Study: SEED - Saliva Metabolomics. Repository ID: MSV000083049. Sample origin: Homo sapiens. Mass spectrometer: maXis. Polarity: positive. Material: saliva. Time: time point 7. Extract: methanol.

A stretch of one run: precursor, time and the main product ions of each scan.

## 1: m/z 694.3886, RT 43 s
129.1026|0.106
141.1027|0.271
169.0978|0.411
244.1300|0.266
283.1772|0.405
323.1726|0.103
380.2298|0.712
381.2327|0.157
451.2670|0.424
452.2696|0.142
526.2988|0.139
623.3509|0.235
624.3542|0.101
694.3877|1.000

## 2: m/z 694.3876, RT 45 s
129.1027|0.091
141.1028|0.257
169.0976|0.384
244.1299|0.229
283.1769|0.434
323.1724|0.109
380.2303|0.735
381.2330|0.142
451.2665|0.472
452.2697|0.131
526.2983|0.136
623.3506|0.216
624.3535|0.075
694.3886|1.000

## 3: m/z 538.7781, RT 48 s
70.0658|0.158
126.0559|0.096
127.0870|0.822
129.1027|0.160
147.0764|0.093
155.0819|1.000
156.0852|0.100
226.1193|0.318
244.1300|0.390
252.1346|0.144
283.1417|0.123
340.1627|0.137
461.7408|0.243
462.2422|0.143

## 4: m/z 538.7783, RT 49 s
70.0659|0.176
127.0871|0.865
129.1025|0.167
147.0771|0.099
155.0820|1.000
156.0849|0.096
226.1195|0.331
244.1298|0.378
252.1346|0.138
283.1407|0.130
340.1626|0.147
413.2134|0.088
461.7411|0.252
462.2427|0.151

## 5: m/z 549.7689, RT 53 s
70.0657|0.154
127.0871|1.000
128.0904|0.081
147.0765|0.194
155.0819|0.989
156.0843|0.054
244.1293|0.390
252.1343|0.138
301.1514|0.089
398.2053|0.240
424.2066|0.104
472.7320|0.175
473.2322|0.075
549.7684|0.533

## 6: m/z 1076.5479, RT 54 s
155.0817|0.025
252.1357|0.013
440.2253|0.023
600.3126|0.013
679.3529|0.032
833.4266|0.066
834.4292|0.032
922.4724|0.026
923.4813|0.011
926.4227|0.021
927.4255|0.015
1072.4818|0.014
1073.4858|0.023
1076.5468|1.000

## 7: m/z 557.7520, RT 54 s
127.0873|0.422
155.0818|0.261
244.1292|0.207
372.1433|0.191
380.6560|0.445
381.1570|0.277
436.1902|0.584
436.6901|0.260
462.2088|0.195
496.7304|0.199
538.2516|0.171
549.2379|0.366
549.7380|0.210
557.7512|1.000

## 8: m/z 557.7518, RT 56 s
127.0872|0.380
155.0822|0.331
244.1297|0.236
372.1431|0.184
380.6569|0.516
436.1895|0.662
436.6877|0.318
440.2251|0.175
462.2061|0.232
496.7299|0.189
538.2477|0.219
549.2345|0.241
549.7385|0.207
557.7502|1.000

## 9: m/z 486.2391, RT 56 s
70.0655|0.240
110.0715|0.151
127.0871|1.000
147.0773|0.178
155.0818|0.732
156.0849|0.112
162.1027|0.183
226.1182|0.158
244.1296|0.447
252.1106|0.110
335.1474|0.100
340.1630|0.132
449.2239|0.215
477.2203|0.202

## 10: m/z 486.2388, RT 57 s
70.0660|0.249
110.0718|0.233
127.0872|1.000
147.0769|0.133
155.0819|0.831
156.0837|0.110
162.1031|0.260
226.1189|0.103
244.1297|0.481
252.1101|0.088
260.1367|0.096
340.1632|0.149
449.2245|0.231
477.2201|0.291

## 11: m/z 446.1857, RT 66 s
110.0700|0.289
200.1045|0.243
244.1277|0.542
262.1018|0.455
312.0968|0.274
359.1559|0.434
373.1543|0.360
382.1562|0.479
382.6575|0.257
406.1579|0.311
423.6726|1.000
424.1765|0.358
437.6727|0.451
446.1837|0.776

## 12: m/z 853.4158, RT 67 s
244.1298|0.159
341.1823|1.000
342.1858|0.169
513.2429|0.097
610.2937|0.050
853.4155|0.245

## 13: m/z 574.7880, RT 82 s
70.0658|0.141
127.0870|1.000
128.0902|0.093
129.1019|0.136
147.0768|0.089
155.0817|0.978
156.0850|0.092
226.1190|0.312
244.1295|0.462
252.1348|0.136
355.1617|0.087
497.7502|0.254
498.2509|0.178
574.7858|0.087

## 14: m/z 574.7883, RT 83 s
70.0661|0.132
127.0869|0.975
128.0909|0.093
129.1027|0.168
147.0763|0.102
155.0818|1.000
226.1191|0.371
244.1300|0.467
252.1343|0.133
355.1613|0.120
412.1848|0.090
497.7513|0.295
498.2522|0.172
574.7874|0.112

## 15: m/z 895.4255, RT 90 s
127.0866|0.039
155.0819|0.078
244.1299|0.087
331.1606|0.041
380.1928|0.053
437.2130|0.029
565.2714|0.107
634.2920|0.047
635.2828|0.058
652.3036|0.213
653.3072|0.087
741.3510|0.055
878.4094|0.034
895.4264|1.000

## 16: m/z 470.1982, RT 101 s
70.0662|0.352
127.0866|0.629
155.0816|0.443
288.1165|1.000
388.1570|0.271
403.1613|0.465
403.6605|0.265
444.6781|0.440
445.1841|0.267
458.6745|0.589
459.1807|0.296
467.1882|0.499
467.6921|0.399
470.1975|0.865

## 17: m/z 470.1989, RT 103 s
127.0866|0.696
155.0816|0.494
288.1165|1.000
323.1223|0.267
332.1348|0.278
403.1609|0.463
403.6611|0.365
444.6784|0.722
445.1816|0.380
458.6747|0.453
459.1778|0.469
467.1897|0.540
467.6886|0.352
470.1975|0.935

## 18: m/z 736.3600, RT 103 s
110.0715|0.147
197.1024|0.124
214.1303|0.096
257.1256|0.086
258.1087|0.083
585.2989|0.101
599.2963|0.089
599.7970|0.072
607.8092|0.081
663.3225|0.133
663.8257|0.100
727.8490|0.117
728.3475|0.109
736.3588|1.000

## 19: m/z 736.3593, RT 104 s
110.0714|0.178
197.1034|0.122
214.1302|0.095
257.1245|0.134
258.1079|0.087
585.2985|0.102
585.8013|0.079
599.2959|0.080
607.8081|0.069
663.3251|0.114
663.8263|0.105
727.8472|0.131
728.3486|0.106
736.3588|1.000

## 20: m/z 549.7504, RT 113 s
70.0658|0.154
127.0869|0.711
130.0503|0.074
147.0767|0.345
155.0820|0.795
156.0844|0.057
226.1177|0.094
227.1028|0.091
244.1292|1.000
245.1317|0.131
252.1339|0.115
323.1722|0.064
472.7139|0.101
477.2418|0.094

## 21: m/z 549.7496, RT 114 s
70.0657|0.213
127.0870|0.758
128.0889|0.069
130.0497|0.101
147.0764|0.405
155.0814|0.863
156.0839|0.099
226.1188|0.102
227.1030|0.123
244.1291|1.000
245.1325|0.129
252.1352|0.172
472.7147|0.100
477.2429|0.081

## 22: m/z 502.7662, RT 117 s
70.0658|0.249
112.0871|0.198
126.0549|0.189
147.0762|0.327
157.1086|0.200
195.1126|0.269
227.1026|0.129
237.1340|0.167
244.1288|1.000
245.1315|0.155
254.1603|0.280
341.1813|0.654
479.2719|0.141
492.7725|0.172

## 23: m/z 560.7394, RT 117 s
127.0868|0.177
155.0819|0.100
372.1419|0.108
380.6553|0.133
422.1721|0.136
496.7113|0.157
497.2114|0.137
538.2292|0.201
538.7281|0.103
549.2208|0.125
552.2247|0.129
557.7310|0.208
558.2310|0.196
560.7399|1.000

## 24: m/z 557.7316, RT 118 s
127.0862|0.459
155.0813|0.351
372.1429|0.391
380.6575|0.389
381.1574|0.230
422.1733|0.543
422.6752|0.233
493.7039|0.230
496.7127|0.585
538.2292|0.389
549.2197|0.479
549.7187|0.235
552.2252|0.236
557.7312|1.000

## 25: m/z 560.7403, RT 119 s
127.0868|0.180
155.0809|0.157
372.1417|0.141
380.6571|0.111
422.1732|0.148
422.6743|0.110
496.7114|0.219
497.2138|0.115
538.2329|0.174
538.7318|0.129
549.2162|0.138
557.7311|0.293
558.2354|0.154
560.7403|1.000

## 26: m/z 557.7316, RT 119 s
127.0871|0.409
155.0819|0.314
358.1454|0.321
372.1419|0.299
380.6555|0.409
422.1732|0.431
422.6706|0.228
496.7108|0.412
535.2208|0.323
538.2295|0.303
549.2176|0.365
549.7165|0.281
552.2291|0.215
557.7313|1.000

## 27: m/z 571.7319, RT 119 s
70.0652|0.035
127.0859|0.140
155.0817|0.126
244.1277|0.054
288.0930|0.137
416.1525|0.052
447.1971|0.079
471.2303|0.047
513.1672|0.068
563.2158|0.046
568.7263|0.104
569.2238|0.119
569.7203|0.049
571.7302|1.000

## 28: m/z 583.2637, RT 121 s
70.0656|0.104
127.0868|0.251
130.0493|0.075
147.0767|0.361
155.0819|0.309
213.1208|0.069
226.1188|0.090
227.1052|0.069
244.1287|1.000
245.1325|0.166
269.1584|0.064
324.1187|0.101
354.1766|0.067
358.1707|0.060

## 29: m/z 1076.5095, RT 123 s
155.0818|0.032
244.1299|0.028
477.2431|0.019
679.3105|0.017
705.3267|0.020
722.3586|0.016
816.3589|0.049
817.3675|0.027
833.3871|0.065
834.3926|0.026
922.4350|0.078
923.4392|0.028
1059.4827|0.018
1076.5085|1.000

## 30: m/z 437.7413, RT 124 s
70.0656|0.252
98.0594|0.104
126.0547|0.209
127.0867|1.000
129.1023|0.491
147.0764|0.188
155.0814|0.898
186.1236|0.344
195.1130|0.138
244.1290|0.688
252.1333|0.125
283.1760|0.638
380.2287|0.577
381.2317|0.166

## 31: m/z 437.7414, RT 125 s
70.0656|0.316
98.0601|0.140
126.0549|0.207
127.0865|1.000
129.1022|0.476
147.0761|0.190
155.0813|0.856
186.1234|0.349
195.1128|0.137
244.1288|0.738
252.1339|0.122
283.1760|0.576
380.2283|0.567
381.2315|0.131

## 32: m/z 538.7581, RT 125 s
70.0659|0.128
127.0865|0.357
130.0499|0.116
147.0763|0.400
155.0812|0.514
156.0842|0.050
209.0919|0.059
226.1186|0.108
227.1029|0.114
244.1288|1.000
245.1312|0.142
252.1343|0.147
323.1709|0.076
477.2440|0.069

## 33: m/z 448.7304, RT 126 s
70.0658|0.174
127.0865|1.000
128.0901|0.064
147.0760|0.079
155.0813|0.747
156.0842|0.056
226.1180|0.061
244.1285|0.171
252.1331|0.071
323.1678|0.075
388.1947|0.205
389.1835|0.074
402.2089|0.075
420.2190|0.152

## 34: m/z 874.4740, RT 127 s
155.0813|0.108
252.1338|0.084
283.1761|0.029
349.1857|0.069
380.2274|0.102
477.2799|0.162
478.2837|0.044
623.3484|0.081
624.3517|0.030
631.3535|0.120
632.3570|0.043
720.4012|0.138
721.4040|0.053
874.4737|1.000

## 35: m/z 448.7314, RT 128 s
70.0653|0.238
127.0866|1.000
128.0899|0.083
147.0770|0.085
155.0811|0.794
156.0857|0.091
244.1272|0.108
252.1335|0.054
291.1418|0.090
323.1692|0.122
388.1941|0.229
389.1826|0.113
402.2085|0.085
420.2208|0.138

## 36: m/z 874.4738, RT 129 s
127.0865|0.033
155.0811|0.111
252.1341|0.085
283.1755|0.032
349.1862|0.070
380.2284|0.108
477.2802|0.165
478.2829|0.044
623.3478|0.089
631.3534|0.125
632.3559|0.043
720.4006|0.146
721.4026|0.062
874.4730|1.000

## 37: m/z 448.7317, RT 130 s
70.0660|0.240
127.0865|1.000
128.0897|0.092
147.0758|0.082
155.0813|0.748
156.0847|0.075
244.1279|0.120
291.1418|0.060
292.1248|0.058
323.1688|0.065
388.1946|0.217
389.1834|0.123
402.2075|0.087
420.2200|0.177

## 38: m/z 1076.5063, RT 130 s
155.0812|0.034
244.1275|0.027
252.1345|0.026
477.2473|0.024
816.3588|0.043
833.3861|0.068
834.3901|0.031
874.4749|0.038
875.4741|0.023
896.4573|0.025
922.4333|0.083
923.4360|0.034
1059.4849|0.022
1076.5055|1.000

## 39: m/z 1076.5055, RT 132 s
155.0813|0.027
244.1286|0.035
252.1326|0.024
477.2426|0.020
705.3240|0.020
816.3594|0.043
817.3635|0.018
833.3852|0.070
834.3880|0.027
874.4757|0.052
875.4744|0.023
922.4348|0.072
923.4332|0.031
1076.5046|1.000

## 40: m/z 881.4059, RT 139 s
226.1173|0.144
244.1283|0.497
428.2117|0.263
437.1757|0.087
467.2229|0.128
485.2332|0.433
486.2355|0.114
621.2617|0.067
638.2853|0.166
639.2875|0.059
710.3417|0.686
711.3450|0.256
874.4735|0.068
881.4052|1.000

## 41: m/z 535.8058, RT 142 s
70.0655|0.106
127.0862|0.087
129.1018|0.098
147.0760|0.367
155.0808|0.106
162.1127|0.118
176.1099|0.141
195.1123|0.115
227.1018|0.103
244.1283|1.000
245.1313|0.124
254.1600|0.146
380.2272|0.106
535.8055|0.284

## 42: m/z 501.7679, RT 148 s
70.0654|0.257
126.0543|0.255
129.1014|0.387
147.0759|0.216
155.0803|0.230
168.0761|0.212
186.1223|0.228
195.1116|0.200
244.1276|1.000
266.1123|0.477
283.1384|0.215
283.1749|0.549
312.1771|0.232
380.2265|0.579

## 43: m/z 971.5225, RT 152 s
155.0805|0.045
252.1326|0.049
349.1850|0.049
380.2264|0.043
446.2365|0.026
477.2784|0.036
574.3301|0.071
623.3461|0.056
720.3973|0.053
728.4027|0.055
729.4058|0.023
817.4494|0.123
818.4512|0.055
971.5221|1.000

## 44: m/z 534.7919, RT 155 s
70.0654|0.169
98.0600|0.129
126.0546|0.279
127.0862|0.722
129.1017|0.140
155.0808|1.000
167.1172|0.127
195.1121|0.243
244.1282|0.365
252.1329|0.234
283.1753|0.311
380.2274|0.495
477.2793|0.190
526.2951|0.152

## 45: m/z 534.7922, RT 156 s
70.0653|0.203
98.0598|0.137
126.0545|0.280
127.0861|0.738
129.1017|0.164
155.0808|1.000
167.1172|0.131
195.1120|0.258
244.1282|0.416
252.1330|0.236
283.1750|0.347
380.2272|0.521
477.2791|0.184
526.2949|0.170

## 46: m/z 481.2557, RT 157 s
70.0654|0.310
127.0862|1.000
129.1018|0.396
147.0762|0.153
155.0809|0.897
157.0965|0.179
167.0807|0.150
185.0916|0.143
186.1231|0.292
244.1283|0.700
252.1331|0.217
283.1750|0.691
380.2271|0.947
381.2300|0.201

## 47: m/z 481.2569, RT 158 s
70.0656|0.320
127.0865|1.000
129.1021|0.376
147.0761|0.163
155.0813|0.807
157.0969|0.197
167.0813|0.174
185.0921|0.142
186.1235|0.286
244.1288|0.666
252.1337|0.195
283.1760|0.623
380.2281|0.837
381.2313|0.193

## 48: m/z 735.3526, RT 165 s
70.0637|0.308
110.0683|0.258
126.0517|0.278
127.0833|1.000
129.0991|0.237
155.0774|0.958
195.1078|0.224
226.1127|0.386
252.1279|0.203
283.1337|0.204
380.2181|0.231
466.2644|0.213
605.2643|0.226
735.3500|0.421

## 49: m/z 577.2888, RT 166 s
70.0636|0.167
126.0509|0.144
127.0825|0.695
155.0764|1.000
195.1061|0.148
226.1111|0.106
252.1259|0.250
349.1747|0.118
354.6818|0.123
403.2054|0.218
403.7070|0.114
451.7303|0.128
500.2546|0.239
500.7551|0.151

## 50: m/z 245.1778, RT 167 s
86.0945|0.315
95.0577|0.151
112.0835|0.177
115.0832|0.185
116.0674|0.148
120.0769|0.420
140.0772|0.305
158.0872|0.213
172.1020|0.108
173.0871|0.168
175.1137|0.155
197.0963|0.375
215.1073|0.122
232.1326|1.000

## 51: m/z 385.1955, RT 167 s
70.0631|0.691
98.0579|0.265
110.0677|1.000
115.0826|0.333
116.0680|0.239
126.0518|0.428
127.0816|0.684
155.0770|0.806
167.1116|0.267
178.1280|0.322
195.1062|0.357
213.1161|0.921
252.1269|0.455
349.1749|0.558

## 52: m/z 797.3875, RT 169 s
126.0526|0.343
127.0842|0.409
155.0784|0.631
226.1140|0.911
244.1242|1.000
283.1346|0.679
283.1702|0.332
354.1697|0.448
380.2206|0.826
525.2281|0.454
623.3363|0.386
740.0330|0.394
740.3672|0.532
740.6998|0.396

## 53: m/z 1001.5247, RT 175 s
70.0670|0.203
126.0577|0.145
127.0895|0.318
147.0796|0.157
155.0848|0.435
195.1167|0.164
226.1225|0.428
244.1340|1.000
252.1394|0.191
283.1460|0.336
331.1676|0.167
380.2345|0.276
477.2873|0.149
1001.5288|0.289

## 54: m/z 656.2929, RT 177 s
70.0676|0.588
115.0899|0.357
126.0578|0.310
127.0907|0.609
129.1059|0.419
155.0854|0.963
195.1176|0.434
226.1242|1.000
244.1365|0.307
252.1401|0.284
266.1194|0.261
283.1474|0.521
283.1839|0.331
380.2380|0.391

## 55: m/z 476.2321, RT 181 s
120.0903|0.614
129.1120|0.772
139.0597|0.306
167.0570|0.322
175.1327|1.000
240.1527|0.273
268.1108|0.485
296.2121|0.453
314.2173|0.348
360.2643|0.285
381.8967|0.633
382.2298|0.369
424.7902|0.308
427.3090|0.465

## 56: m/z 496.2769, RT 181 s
115.0592|0.105
136.0860|1.000
137.0882|0.080
157.0721|0.223
167.0573|0.053
174.1017|0.155
185.0688|0.147
202.0977|0.629
203.0995|0.046
233.1109|0.047
250.1370|0.055
295.1868|0.182
320.1457|0.167

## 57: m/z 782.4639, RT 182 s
70.0710|0.250
115.0954|0.241
127.0962|0.219
155.0932|0.362
169.1096|0.168
198.1384|0.210
226.1357|1.000
244.1473|0.227
297.1777|0.279
337.1761|0.182
354.2039|0.320
451.2993|0.239
610.3766|0.168
610.7100|0.177

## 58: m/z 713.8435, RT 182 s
70.0712|0.611
115.0948|0.473
126.0636|0.263
127.0962|0.297
129.1119|0.271
155.0935|0.554
195.1276|0.361
198.1386|0.318
226.1358|1.000
283.1607|0.298
354.2049|0.323
380.2546|0.258
615.8560|0.442
616.3599|0.472

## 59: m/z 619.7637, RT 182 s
70.0693|0.631
84.0493|0.377
86.1014|0.560
115.0928|0.444
141.1100|0.454
148.0686|0.299
155.0898|0.311
169.1063|0.381
181.0700|0.345
226.0946|0.553
226.1305|1.000
283.1547|0.388
294.1608|0.387
311.1873|0.360

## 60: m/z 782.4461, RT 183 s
70.0693|0.245
115.0932|0.227
127.0936|0.235
155.0901|0.378
169.1062|0.173
198.1343|0.199
226.1306|1.000
244.1425|0.217
283.1562|0.175
297.1715|0.297
354.1963|0.302
451.2886|0.246
610.3622|0.177
610.6971|0.170
